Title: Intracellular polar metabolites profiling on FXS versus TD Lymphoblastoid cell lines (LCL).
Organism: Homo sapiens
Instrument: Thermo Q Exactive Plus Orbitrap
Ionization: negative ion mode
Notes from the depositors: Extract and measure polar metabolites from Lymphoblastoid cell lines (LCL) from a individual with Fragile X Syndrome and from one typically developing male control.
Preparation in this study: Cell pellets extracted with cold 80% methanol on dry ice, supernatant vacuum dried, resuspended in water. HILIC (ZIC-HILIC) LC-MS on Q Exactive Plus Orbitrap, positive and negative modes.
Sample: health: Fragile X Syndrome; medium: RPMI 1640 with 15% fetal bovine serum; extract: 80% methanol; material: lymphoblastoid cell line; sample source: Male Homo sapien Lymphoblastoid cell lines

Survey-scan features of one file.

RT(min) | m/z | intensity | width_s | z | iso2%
15.17 | 136.050 | 4.5e5 | 7 | - | -
15.44 | 89.023 | 1.9e6 | 34 | - | -
15.44 | 84.008 | 4.2e5 | 19 | - | -
15.46 | 94.979 | 1.4e6 | 64 | - | -
15.49 | 121.028 | 7.8e5 | 51 | - | -
15.49 | 143.107 | 5.3e5 | 37 | - | -
15.54 | 131.035 | 4.5e5 | 20 | - | -
15.54 | 136.050 | 4.5e5 | 16 | - | -
15.73 | 83.024 | 6.8e5 | 23 | - | -
15.73 | 136.050 | 4.4e5 | 7 | 1 | -
15.90 | 94.992 | 4.2e5 | 12 | - | -
15.98 | 98.023 | 4.3e5 | 39 | - | -
16.00 | 136.050 | 4.8e5 | 12 | - | -
16.05 | 131.035 | 4.5e5 | 4 | - | -
16.22 | 94.992 | 4.7e5 | 15 | - | -
16.22 | 136.050 | 4.3e5 | 18 | - | -
16.32 | 100.984 | 4.9e5 | 39 | - | -
